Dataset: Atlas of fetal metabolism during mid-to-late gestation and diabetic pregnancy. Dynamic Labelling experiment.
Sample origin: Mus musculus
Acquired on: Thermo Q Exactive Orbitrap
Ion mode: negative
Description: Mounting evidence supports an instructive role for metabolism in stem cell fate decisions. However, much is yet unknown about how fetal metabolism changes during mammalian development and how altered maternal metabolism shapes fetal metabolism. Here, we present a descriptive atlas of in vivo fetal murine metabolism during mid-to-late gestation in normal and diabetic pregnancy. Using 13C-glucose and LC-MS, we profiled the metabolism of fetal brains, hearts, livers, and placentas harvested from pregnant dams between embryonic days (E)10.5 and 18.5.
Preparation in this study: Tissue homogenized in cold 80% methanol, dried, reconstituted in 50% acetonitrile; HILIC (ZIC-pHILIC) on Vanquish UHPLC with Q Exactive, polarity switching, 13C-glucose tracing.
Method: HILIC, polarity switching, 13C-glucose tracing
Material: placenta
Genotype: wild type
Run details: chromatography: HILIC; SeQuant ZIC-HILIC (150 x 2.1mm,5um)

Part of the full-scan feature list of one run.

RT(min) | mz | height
13.93 | 282.9100 | 1.5e4
13.93 | 258.9023 | 1.4e4
13.93 | 219.9385 | 1.2e4
13.93 | 506.8295 | 1.1e4
13.93 | 262.9182 | 1.0e4
13.93 | 272.9206 | 1.0e4
13.93 | 145.9820 | 9.4e3
13.99 | 416.8404 | 2.1e4
13.99 | 238.9278 | 1.3e4
13.99 | 291.1989 | 1.1e4
13.99 | 293.8976 | 1.1e4
13.99 | 253.0852 | 1.1e4
13.99 | 330.8788 | 7.5e3
14.04 | 400.8662 | 6.2e4
14.04 | 156.9536 | 2.8e4
14.04 | 360.8865 | 2.4e4
14.04 | 343.8949 | 1.7e4
14.04 | 246.0560 | 1.6e4
14.04 | 122.0313 | 6.8e3
14.10 | 280.8811 | 8.7e3
14.10 | 162.0294 | 7.9e3
14.15 | 294.9023 | 1.2e5
14.15 | 334.8947 | 1.1e5
14.15 | 312.9129 | 5.2e4
14.15 | 377.9812 | 5.0e4
14.15 | 350.8686 | 3.2e4
14.15 | 319.8978 | 1.2e4
14.15 | 220.9172 | 1.1e4
14.15 | 286.8891 | 1.0e4
14.15 | 505.9861 | 9.6e3
14.15 | 359.8901 | 9.0e3
14.15 | 326.8502 | 8.1e3
14.15 | 141.0290 | 6.9e3
14.21 | 277.9235 | 4.4e4
14.21 | 94.9821 | 1.6e4
14.21 | 246.8967 | 1.4e4
14.21 | 149.0341 | 7.8e3
14.27 | 433.9474 | 9.9e3
14.32 | 268.9233 | 4.5e4
14.32 | 417.1782 | 1.1e4
